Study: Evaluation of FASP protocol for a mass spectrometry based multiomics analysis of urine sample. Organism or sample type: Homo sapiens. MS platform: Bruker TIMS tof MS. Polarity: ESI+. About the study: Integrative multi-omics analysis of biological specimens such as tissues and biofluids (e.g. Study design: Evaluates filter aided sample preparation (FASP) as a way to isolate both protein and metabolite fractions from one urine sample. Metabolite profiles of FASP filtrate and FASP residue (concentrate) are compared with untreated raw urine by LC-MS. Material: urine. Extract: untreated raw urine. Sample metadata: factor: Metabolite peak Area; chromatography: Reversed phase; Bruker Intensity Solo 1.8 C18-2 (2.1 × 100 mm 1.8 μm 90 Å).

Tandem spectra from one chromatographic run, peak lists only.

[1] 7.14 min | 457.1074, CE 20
|m/z|abundance|
|---:|---:|
|457.111|100|
|415.078|42|
|282.127|40|
|281.095|83|
|281.080|59|
|280.184|73|
|243.131|47|
|205.987|49|
|180.010|39|
|167.067|49|
|138.061|40|
|133.024|51|
|84.042|40|
|45.033|89|

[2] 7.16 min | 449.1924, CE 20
|m/z|abundance|
|---:|---:|
|449.194|48|
|314.063|29|
|274.166|12|
|274.099|22|
|273.163|100|
|269.947|14|
|261.153|14|
|229.098|18|
|218.077|13|
|183.006|13|
|165.090|12|
|83.082|16|
|61.009|22|
|41.042|15|

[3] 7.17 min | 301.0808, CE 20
|m/z|abundance|
|---:|---:|
|213.068|41|
|171.029|30|
|170.024|100|
|168.046|46|
|138.053|92|
|130.047|28|
|97.100|19|
|84.044|63|
|67.054|40|
|65.037|30|
|56.048|23|
|55.054|20|
|45.033|26|
|44.050|26|

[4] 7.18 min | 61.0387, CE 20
|m/z|abundance|
|---:|---:|
|55.997|100|
|48.707|100|
|47.947|100|

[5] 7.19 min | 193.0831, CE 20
|m/z|abundance|
|---:|---:|
|152.066|56|
|138.050|19|
|116.176|16|
|107.047|63|
|84.079|80|
|79.054|52|
|67.983|9|
|65.040|40|
|55.053|79|
|48.897|9|
|43.195|9|
|43.025|17|
|43.017|100|
|41.038|67|

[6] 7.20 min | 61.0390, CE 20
|m/z|abundance|
|---:|---:|
|57.773|100|

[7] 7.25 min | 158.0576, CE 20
|m/z|abundance|
|---:|---:|
|143.072|40|
|118.103|10|
|72.945|10|
|69.004|10|
|55.030|57|
|51.023|100|
|44.956|10|

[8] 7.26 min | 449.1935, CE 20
|m/z|abundance|
|---:|---:|
|449.192|51|
|275.167|4|
|274.166|22|
|274.141|4|
|273.164|100|
|211.071|4|
|197.084|6|
|183.078|4|
|144.094|6|
|140.070|4|
|131.068|5|
|118.066|4|
|107.086|5|
|55.052|5|

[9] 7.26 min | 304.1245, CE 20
|m/z|abundance|
|---:|---:|
|241.094|2|
|213.099|3|
|175.083|4|
|158.057|6|
|147.074|10|
|131.066|8|
|130.063|100|
|129.064|3|
|128.047|2|
|103.052|3|
|85.027|5|
|60.080|3|

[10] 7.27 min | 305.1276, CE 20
|m/z|abundance|
|---:|---:|
|175.085|3|
|158.058|7|
|147.074|12|
|131.067|13|
|130.063|100|
|129.064|4|
|128.047|3|
|103.052|4|
|85.027|8|
|84.043|10|
|83.059|3|
|60.080|5|
|56.049|5|
|55.053|7|

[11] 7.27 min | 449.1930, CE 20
|m/z|abundance|
|---:|---:|
|449.194|39|
|275.032|3|
|274.168|14|
|274.106|3|
|273.164|100|
|237.072|4|
|227.086|4|
|220.059|3|
|206.060|3|
|197.111|3|
|195.139|5|
|164.076|3|
|59.049|3|
|56.046|4|

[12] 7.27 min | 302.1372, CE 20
|m/z|abundance|
|---:|---:|
|241.095|3|
|175.083|3|
|158.058|5|
|147.074|10|
|130.063|100|
|129.064|2|
|128.047|2|
|103.052|6|
|85.027|9|
|84.043|6|
|60.080|4|
|56.048|2|
|55.053|5|
|43.017|2|

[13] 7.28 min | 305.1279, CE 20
|m/z|abundance|
|---:|---:|
|175.085|3|
|158.058|6|
|147.075|9|
|131.067|14|
|130.063|100|
|130.048|13|
|129.065|3|
|128.047|3|
|103.053|4|
|85.027|13|
|84.043|7|
|60.080|10|
|56.049|4|
|55.054|8|

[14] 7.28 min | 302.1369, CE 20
|m/z|abundance|
|---:|---:|
|175.084|2|
|161.093|4|
|158.058|6|
|147.075|10|
|130.063|100|
|129.064|5|
|128.048|4|
|85.027|11|
|84.044|4|
|60.080|3|
|55.054|4|
|55.017|3|
|53.038|4|
|43.018|4|

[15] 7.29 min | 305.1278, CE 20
|m/z|abundance|
|---:|---:|
|241.094|4|
|175.084|5|
|158.058|7|
|147.074|14|
|131.067|14|
|130.063|100|
|129.064|5|
|85.027|39|
|84.043|13|
|83.059|4|
|60.080|21|
|57.033|8|
|56.049|5|
|55.054|14|

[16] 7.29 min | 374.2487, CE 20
|m/z|abundance|
|---:|---:|
|374.248|100|
|296.067|16|
|215.111|17|
|204.064|20|
|172.133|15|
|153.125|15|
|151.120|22|
|119.047|14|
|96.079|20|
|93.070|14|
|57.032|14|
|55.053|14|
|55.019|14|
|43.018|16|

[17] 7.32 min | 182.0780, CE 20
|m/z|abundance|
|---:|---:|
|137.108|24|
|111.064|25|
|107.046|56|
|106.045|15|
|79.053|96|
|68.048|18|
|56.049|23|
|55.055|43|
|55.018|16|
|53.037|100|
|51.022|39|
|43.018|19|
|42.032|27|
|41.038|35|

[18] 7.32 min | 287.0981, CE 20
|m/z|abundance|
|---:|---:|
|237.113|73|
|193.120|85|
|171.114|77|
|130.064|70|
|128.141|73|
|93.067|72|
|81.036|70|
|61.039|70|
|58.073|70|
|58.063|89|
|57.068|100|
|56.964|74|
|45.032|91|
|43.017|86|

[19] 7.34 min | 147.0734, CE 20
|m/z|abundance|
|---:|---:|
|142.824|16|
|134.088|16|
|121.027|89|
|106.903|16|
|84.081|59|
|74.015|100|
|65.038|88|
|63.018|77|
|53.038|84|
|51.004|16|
|47.912|16|

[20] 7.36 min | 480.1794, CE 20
|m/z|abundance|
|---:|---:|
|480.180|55|
|305.151|10|
|304.150|72|
|203.067|100|
|189.047|5|
|174.054|13|
|171.040|12|
|167.092|6|
|160.048|15|
|143.047|14|
|138.062|6|
|137.055|18|
|115.051|12|
|55.052|5|

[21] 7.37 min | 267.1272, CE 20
|m/z|abundance|
|---:|---:|
|267.126|100|
|232.072|34|
|225.960|34|
|209.124|33|
|178.081|36|
|170.057|35|
|152.031|55|
|123.052|50|
|117.055|41|
|97.011|33|
|53.037|60|
|45.033|62|
|43.016|56|
|41.037|76|

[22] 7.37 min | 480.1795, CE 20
|m/z|abundance|
|---:|---:|
|480.179|29|
|379.104|7|
|360.128|8|
|305.154|9|
|304.150|37|
|303.080|6|
|267.127|5|
|204.072|7|
|203.067|100|
|176.075|5|
|175.072|6|
|143.046|11|
|137.057|11|
|129.069|6|

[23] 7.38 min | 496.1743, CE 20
|m/z|abundance|
|---:|---:|
|496.174|12|
|379.106|6|
|320.146|20|
|233.075|6|
|204.071|7|
|203.067|100|
|188.045|7|
|176.080|8|
|172.043|8|
|160.073|5|
|143.048|12|
|131.050|5|
|123.042|8|
|115.051|8|

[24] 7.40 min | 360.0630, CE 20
|m/z|abundance|
|---:|---:|
|229.115|49|
|201.120|100|
|199.019|31|
|184.035|23|
|172.067|23|
|169.096|72|
|166.119|22|
|149.128|23|
|124.074|34|
|106.072|25|
|60.080|24|
|55.054|35|
|44.050|70|
|41.038|29|

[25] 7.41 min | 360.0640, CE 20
|m/z|abundance|
|---:|---:|
|301.112|37|
|201.121|100|
|184.034|59|
|169.094|35|
|141.100|52|
|117.071|26|
|113.022|20|
|86.096|28|
|70.027|25|
|69.069|36|
|60.079|19|
|55.054|42|
|46.030|20|
|44.049|53|

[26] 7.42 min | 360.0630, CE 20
|m/z|abundance|
|---:|---:|
|283.609|33|
|283.104|63|
|273.119|61|
|241.085|32|
|227.117|35|
|213.099|41|
|201.120|99|
|197.089|41|
|184.035|100|
|162.065|32|
|141.101|78|
|91.054|32|
|86.096|85|
|44.049|47|

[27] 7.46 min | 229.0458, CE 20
|m/z|abundance|
|---:|---:|
|229.046|69|
|185.056|98|
|183.110|74|
|157.061|100|
|155.045|34|
|141.055|39|
|128.061|54|
|115.051|41|
|103.052|39|
|57.031|49|
|55.053|33|
|51.021|57|
|44.058|41|
|43.030|48|

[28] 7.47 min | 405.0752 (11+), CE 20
|m/z|abundance|
|---:|---:|
|230.112|7|
|230.050|12|
|229.138|8|
|229.046|100|
|195.098|9|
|185.058|15|
|184.050|10|
|157.062|31|
|141.016|6|
|139.054|6|
|129.068|7|
|128.060|8|
|107.083|6|
|79.052|5|

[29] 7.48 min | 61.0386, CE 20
|m/z|abundance|
|---:|---:|
|55.380|10|
|54.634|10|
|50.722|10|
|43.983|100|
|42.799|10|

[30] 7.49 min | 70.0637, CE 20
|m/z|abundance|
|---:|---:|
|70.064|100|
|65.631|20|
|55.932|83|
|55.427|20|

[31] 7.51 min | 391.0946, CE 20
|m/z|abundance|
|---:|---:|
|391.092|100|
|381.123|44|
|217.083|40|
|215.066|36|
|182.976|37|
|176.113|34|
|164.114|34|
|162.091|35|
|156.063|33|
|153.090|34|
|147.109|37|
|91.052|32|
|71.083|35|
|43.017|43|

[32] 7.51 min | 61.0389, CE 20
|m/z|abundance|
|---:|---:|
|51.051|100|
|42.136|100|

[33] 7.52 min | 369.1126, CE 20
|m/z|abundance|
|---:|---:|
|217.030|4|
|195.100|5|
|195.063|8|
|192.063|3|
|178.055|11|
|177.052|100|
|157.121|4|
|149.057|16|
|145.027|14|
|134.035|5|
|117.032|8|
|55.054|7|
|55.017|6|
|41.039|4|

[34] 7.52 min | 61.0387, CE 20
|m/z|abundance|
|---:|---:|
|55.652|75|
|52.313|100|
|47.972|75|
|43.859|75|

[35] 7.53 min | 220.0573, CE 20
|m/z|abundance|
|---:|---:|
|220.057|29|
|203.139|30|
|192.062|100|
|175.092|23|
|174.052|68|
|159.074|30|
|146.055|32|
|108.019|24|
|91.053|26|
|81.070|22|
|68.011|29|
|55.933|38|
|53.039|19|
|43.017|31|

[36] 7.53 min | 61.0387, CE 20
|m/z|abundance|
|---:|---:|
|58.002|9|
|44.012|100|

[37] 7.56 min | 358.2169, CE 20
|m/z|abundance|
|---:|---:|
|358.214|100|
|282.099|23|
|253.138|21|
|201.124|21|
|166.119|20|
|163.071|25|
|161.095|19|
|151.109|31|
|128.099|21|
|110.058|26|
|81.951|20|
|76.039|19|
|57.032|34|
|43.016|44|

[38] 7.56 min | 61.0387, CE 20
|m/z|abundance|
|---:|---:|
|51.348|100|
|44.681|100|
|40.245|100|

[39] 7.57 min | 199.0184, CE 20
|m/z|abundance|
|---:|---:|
|167.738|16|
|132.336|16|
|110.061|70|
|105.318|16|
|102.045|77|
|96.855|16|
|82.426|16|
|71.082|100|
|68.056|16|
|67.053|98|
|59.418|16|
|55.640|16|
|41.039|68|

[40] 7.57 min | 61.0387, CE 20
|m/z|abundance|
|---:|---:|
|53.997|100|
|43.243|21|

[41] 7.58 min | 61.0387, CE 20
|m/z|abundance|
|---:|---:|
|49.653|100|

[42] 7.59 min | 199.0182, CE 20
|m/z|abundance|
|---:|---:|
|197.056|50|
|183.108|51|
|159.040|80|
|141.067|29|
|81.033|37|
|65.039|100|
|60.040|13|
|57.032|33|
|56.942|50|
|53.265|13|
|53.042|37|
|48.101|13|
|41.416|13|
|41.038|80|

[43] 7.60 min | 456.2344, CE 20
|m/z|abundance|
|---:|---:|
|456.238|100|
|299.197|77|
|279.114|68|
|257.190|83|
|233.115|78|
|224.144|74|
|169.047|98|
|164.146|72|
|163.119|68|
|133.099|83|
|128.104|65|
|86.095|70|
|57.033|74|
|55.017|65|

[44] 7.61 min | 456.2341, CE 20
|m/z|abundance|
|---:|---:|
|456.234|100|
|441.265|42|
|247.093|39|
|220.133|43|
|194.079|60|
|159.112|62|
|151.072|67|
|143.083|47|
|131.084|51|
|121.085|45|
|45.033|43|
|44.047|41|
|43.041|42|
|43.018|82|

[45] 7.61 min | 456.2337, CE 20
|m/z|abundance|
|---:|---:|
|456.236|93|
|281.216|51|
|279.156|41|
|279.119|52|
|279.062|35|
|187.057|71|
|183.109|36|
|167.067|37|
|125.069|97|
|84.045|35|
|68.996|57|
|61.037|50|
|44.049|100|
|43.054|39|

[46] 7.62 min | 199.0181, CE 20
|m/z|abundance|
|---:|---:|
|163.111|39|
|155.085|77|
|144.087|53|
|134.104|19|
|109.028|45|
|83.322|12|
|81.081|19|
|81.069|100|
|76.509|12|
|71.047|91|
|55.054|79|
|54.932|12|
|43.017|73|
|42.009|78|

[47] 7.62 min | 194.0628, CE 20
|m/z|abundance|
|---:|---:|
|190.155|17|
|146.001|17|
|140.106|61|
|133.835|17|
|133.062|83|
|122.015|17|
|105.042|78|
|69.069|61|
|51.022|100|
|41.026|65|

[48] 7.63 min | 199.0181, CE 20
|m/z|abundance|
|---:|---:|
|169.084|60|
|163.111|80|
|153.067|67|
|146.056|75|
|142.074|73|
|129.066|52|
|121.064|57|
|109.028|73|
|92.059|97|
|78.038|70|
|55.934|100|
|43.016|70|
|42.035|63|
|41.038|70|

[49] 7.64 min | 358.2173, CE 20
|m/z|abundance|
|---:|---:|
|358.218|100|
|281.133|21|
|183.062|22|
|181.117|29|
|179.104|23|
|151.108|17|
|149.024|19|
|109.063|27|
|105.069|22|
|97.063|24|
|86.094|23|
|67.053|21|
|55.017|20|
|43.017|34|

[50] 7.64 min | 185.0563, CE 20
|m/z|abundance|
|---:|---:|
|185.058|85|
|157.064|92|
|129.066|100|
|128.062|38|
|127.053|26|
|116.048|44|
|109.064|47|
|103.054|29|
|102.063|24|
|81.069|86|
|63.023|34|
|53.037|80|
|51.026|34|
|44.055|31|

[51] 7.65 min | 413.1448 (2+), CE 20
|m/z|abundance|
|---:|---:|
|583.243|48|
|283.122|37|
|274.116|97|
|260.120|40|
|253.112|39|
|239.617|26|
|239.112|44|
|237.070|50|
|231.606|25|
|231.592|28|
|224.089|93|
|210.094|100|
|122.026|56|
|45.032|38|

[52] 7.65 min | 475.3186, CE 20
|m/z|abundance|
|---:|---:|
|475.318|100|
|458.251|6|
|457.234|3|
|456.236|4|
|351.191|3|
|333.181|4|
|331.174|3|
|145.098|6|
|143.083|5|
|120.087|3|
|119.083|6|
|95.084|4|
|95.048|3|
|57.032|3|

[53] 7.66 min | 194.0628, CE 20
|m/z|abundance|
|---:|---:|
|177.086|55|
|156.898|11|
|127.052|62|
|109.049|100|
|105.068|36|
|79.054|58|
|69.031|58|
|69.001|11|
|54.043|88|
|53.038|43|
|43.021|64|
|42.035|61|

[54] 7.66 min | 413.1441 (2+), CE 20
|m/z|abundance|
|---:|---:|
|583.249|20|
|283.624|31|
|283.123|32|
|274.617|64|
|274.117|100|
|269.621|24|
|246.123|20|
|239.617|20|
|239.114|36|
|239.062|17|
|236.096|18|
|209.589|19|
|141.017|28|
|122.025|22|

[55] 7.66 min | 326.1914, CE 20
|m/z|abundance|
|---:|---:|
|326.192|100|
|176.078|28|
|163.072|39|
|123.079|75|
|123.042|27|
|85.027|47|
|67.054|69|
|62.059|30|
|60.080|70|
|55.055|86|
|53.038|64|
|45.033|61|
|43.018|52|
|41.038|58|

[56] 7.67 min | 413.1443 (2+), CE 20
|m/z|abundance|
|---:|---:|
|584.246|34|
|583.246|51|
|283.121|100|
|274.115|95|
|260.116|49|
|253.109|52|
|237.152|32|
|231.602|44|
|224.594|41|
|217.103|61|
|210.093|69|
|105.067|48|
|61.038|52|
|45.033|42|

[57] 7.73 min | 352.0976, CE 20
|m/z|abundance|
|---:|---:|
|306.092|10|
|288.082|11|
|177.051|8|
|176.068|34|
|172.072|7|
|170.058|8|
|156.078|7|
|144.078|29|
|143.102|8|
|135.042|11|
|131.065|13|
|130.063|100|
|45.033|6|
|43.021|5|

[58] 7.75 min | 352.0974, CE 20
|m/z|abundance|
|---:|---:|
|218.076|10|
|177.052|50|
|176.068|56|
|172.072|11|
|144.080|15|
|143.071|15|
|141.020|10|
|131.067|10|
|130.063|100|
|100.072|11|
|73.026|10|
|60.080|20|
|55.054|31|
|43.018|18|

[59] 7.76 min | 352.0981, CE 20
|m/z|abundance|
|---:|---:|
|288.080|14|
|218.078|11|
|177.053|30|
|176.068|38|
|172.073|20|
|144.078|17|
|141.016|9|
|135.042|9|
|131.047|9|
|130.063|100|
|85.027|11|
|71.084|10|
|55.053|13|
|45.033|11|

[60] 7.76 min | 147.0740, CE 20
|m/z|abundance|
|---:|---:|
|144.040|14|
|136.040|84|
|127.510|14|
|103.053|87|
|85.848|14|
|79.664|14|
|75.793|14|
|53.038|92|
|52.983|14|
|51.022|79|
|47.184|14|
|45.041|59|
|44.282|14|
|43.017|100|

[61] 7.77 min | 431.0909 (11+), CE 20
|m/z|abundance|
|---:|---:|
|431.087|5|
|256.064|10|
|255.062|100|
|240.114|6|
|237.174|6|
|237.142|5|
|227.068|9|
|220.145|5|
|204.128|5|
|199.072|14|
|197.060|6|
|159.543|5|
|67.054|11|
|45.032|8|

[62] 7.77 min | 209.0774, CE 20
|m/z|abundance|
|---:|---:|
|181.131|38|
|167.102|32|
|160.988|44|
|135.056|33|
|83.054|62|
|70.064|100|
|57.023|53|
|55.053|61|
|55.018|35|
|53.038|50|
|51.021|30|
|43.018|46|
|42.037|37|
|41.036|54|

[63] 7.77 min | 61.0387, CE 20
|m/z|abundance|
|---:|---:|
|43.022|100|
|41.257|100|

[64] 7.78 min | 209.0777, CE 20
|m/z|abundance|
|---:|---:|
|162.049|35|
|148.066|39|
|138.124|34|
|135.040|61|
|128.061|46|
|95.012|38|
|84.043|57|
|72.044|39|
|70.073|49|
|70.067|52|
|43.054|56|
|43.016|44|
|41.047|50|
|41.038|100|

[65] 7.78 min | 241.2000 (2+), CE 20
|m/z|abundance|
|---:|---:|
|342.260|2|
|123.115|2|
|81.069|6|
|69.069|3|
|58.064|100|
|57.069|4|
|55.054|9|
|55.017|4|
|43.053|3|
|43.041|3|
|43.017|7|
|42.033|3|
|41.038|3|

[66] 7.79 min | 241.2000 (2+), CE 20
|m/z|abundance|
|---:|---:|
|342.258|3|
|140.140|2|
|123.115|3|
|84.078|2|
|69.032|2|
|67.053|3|
|59.067|6|
|58.064|100|
|55.053|9|
|53.037|3|
|43.041|2|
|41.038|8|

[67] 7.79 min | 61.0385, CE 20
|m/z|abundance|
|---:|---:|
|51.698|100|
|43.877|100|

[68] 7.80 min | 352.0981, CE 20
|m/z|abundance|
|---:|---:|
|218.080|8|
|177.072|11|
|177.052|19|
|176.070|62|
|172.074|24|
|144.078|13|
|143.069|9|
|141.015|6|
|131.066|13|
|130.063|100|
|97.100|8|
|85.028|13|
|55.053|16|
|44.049|6|

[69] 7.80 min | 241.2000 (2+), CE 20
|m/z|abundance|
|---:|---:|
|342.258|4|
|123.115|5|
|84.080|3|
|81.068|4|
|59.068|3|
|58.064|100|
|57.069|4|
|55.053|9|
|43.017|3|
|42.033|4|
|41.038|6|

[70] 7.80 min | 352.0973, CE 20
|m/z|abundance|
|---:|---:|
|316.072|14|
|218.076|8|
|188.068|9|
|177.051|31|
|176.067|46|
|169.079|8|
|144.079|23|
|131.065|18|
|130.063|100|
|85.027|11|
|55.053|19|
|55.017|12|
|45.033|11|
|41.038|9|

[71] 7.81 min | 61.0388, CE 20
|m/z|abundance|
|---:|---:|
|42.209|100|

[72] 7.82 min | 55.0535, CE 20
|m/z|abundance|
|---:|---:|
|47.844|100|

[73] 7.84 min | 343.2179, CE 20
|m/z|abundance|
|---:|---:|
|343.216|100|
|317.987|20|
|178.119|20|
|171.064|19|
|165.097|22|
|156.088|18|
|151.073|31|
|148.074|18|
|125.069|26|
|110.094|21|
|103.035|20|
|85.027|38|
|58.063|28|
|55.017|20|

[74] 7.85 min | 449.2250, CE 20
|m/z|abundance|
|---:|---:|
|449.225|100|
|274.134|6|
|272.092|7|
|227.125|12|
|205.104|8|
|144.091|8|
|125.094|8|
|109.100|8|
|85.027|7|
|61.038|13|
|57.033|13|
|55.052|13|
|55.018|15|
|43.017|7|

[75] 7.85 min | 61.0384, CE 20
|m/z|abundance|
|---:|---:|
|61.005|100|
|60.996|43|

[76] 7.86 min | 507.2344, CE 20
|m/z|abundance|
|---:|---:|
|507.236|35|
|491.223|23|
|332.209|22|
|331.204|100|
|331.124|9|
|315.117|13|
|313.212|11|
|295.201|11|
|233.132|9|
|149.056|9|
|145.063|14|
|121.099|10|
|121.062|9|
|107.046|7|

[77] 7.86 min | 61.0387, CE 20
|m/z|abundance|
|---:|---:|
|54.671|17|
|47.521|17|
|47.515|17|
|44.015|100|

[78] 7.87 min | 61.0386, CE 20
|m/z|abundance|
|---:|---:|
|54.161|100|

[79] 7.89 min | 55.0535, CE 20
|m/z|abundance|
|---:|---:|
|40.094|100|

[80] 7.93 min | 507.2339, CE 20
|m/z|abundance|
|---:|---:|
|507.233|86|
|491.220|15|
|332.208|20|
|331.204|100|
|331.109|4|
|297.177|4|
|279.216|4|
|279.168|4|
|248.077|3|
|186.087|4|
|180.088|4|
|131.080|5|
|105.067|8|
|57.033|4|

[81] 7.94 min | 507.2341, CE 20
|m/z|abundance|
|---:|---:|
|507.233|41|
|491.218|9|
|332.208|15|
|331.204|100|
|315.194|3|
|312.087|3|
|161.094|4|
|149.095|2|
|147.080|3|
|143.085|4|
|141.067|3|
|135.078|3|
|121.100|6|
|41.038|3|

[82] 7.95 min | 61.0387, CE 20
|m/z|abundance|
|---:|---:|
|57.277|100|
|54.263|100|
|53.383|100|
|48.497|100|
|40.647|100|

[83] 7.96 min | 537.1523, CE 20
|m/z|abundance|
|---:|---:|
|285.145|7|
|267.135|9|
|220.101|5|
|219.098|22|
|206.085|18|
|205.083|100|
|189.086|5|
|187.073|6|
|175.073|26|
|174.064|3|
|159.079|7|
|157.062|11|
|141.066|8|
|44.049|3|

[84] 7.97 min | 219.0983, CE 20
|m/z|abundance|
|---:|---:|
|200.201|46|
|174.065|70|
|139.109|45|
|131.046|68|
|129.067|55|
|102.090|39|
|97.064|42|
|88.075|44|
|72.087|54|
|55.017|100|
|45.034|42|
|43.053|41|
|43.027|40|
|43.017|99|

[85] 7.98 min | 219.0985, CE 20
|m/z|abundance|
|---:|---:|
|202.092|56|
|174.066|51|
|157.099|35|
|157.062|40|
|131.084|54|
|118.075|28|
|115.052|89|
|62.058|29|
|58.063|33|
|55.017|41|
|45.032|100|
|44.050|27|
|43.053|56|
|43.017|38|

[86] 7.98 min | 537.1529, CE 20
|m/z|abundance|
|---:|---:|
|219.099|26|
|206.086|10|
|205.083|100|
|189.088|5|
|187.073|7|
|176.077|5|
|175.073|19|
|174.065|5|
|160.048|5|
|157.063|15|
|144.055|4|
|141.068|4|
|131.084|5|
|129.067|4|

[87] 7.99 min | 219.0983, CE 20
|m/z|abundance|
|---:|---:|
|219.102|71|
|201.090|71|
|190.083|70|
|189.089|63|
|158.015|75|
|141.067|68|
|131.048|67|
|104.048|71|
|93.068|64|
|77.007|66|
|51.021|62|
|45.031|88|
|43.018|67|
|41.039|100|

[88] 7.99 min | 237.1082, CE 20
|m/z|abundance|
|---:|---:|
|164.106|43|
|131.083|40|
|125.094|40|
|115.051|37|
|109.100|29|
|105.068|31|
|79.053|59|
|69.033|29|
|55.054|50|
|53.038|72|
|45.032|58|
|44.056|36|
|43.017|100|
|41.038|24|

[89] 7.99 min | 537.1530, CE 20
|m/z|abundance|
|---:|---:|
|285.142|4|
|220.102|8|
|219.098|35|
|206.085|13|
|205.083|100|
|189.087|11|
|187.073|12|
|175.073|19|
|169.063|4|
|159.079|5|
|157.062|9|
|151.035|4|
|147.078|4|
|129.069|4|

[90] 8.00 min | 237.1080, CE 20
|m/z|abundance|
|---:|---:|
|218.192|55|
|177.071|65|
|145.073|63|
|132.044|62|
|119.083|59|
|105.068|65|
|85.063|76|
|69.070|100|
|57.032|63|
|55.053|82|
|53.039|67|
|51.026|62|
|45.033|65|
|42.035|72|

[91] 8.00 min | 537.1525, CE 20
|m/z|abundance|
|---:|---:|
|220.104|6|
|219.098|34|
|206.086|17|
|205.082|100|
|201.088|6|
|189.089|7|
|187.073|5|
|175.072|34|
|174.064|8|
|169.061|5|
|159.078|10|
|157.063|11|
|141.068|7|
|129.067|8|
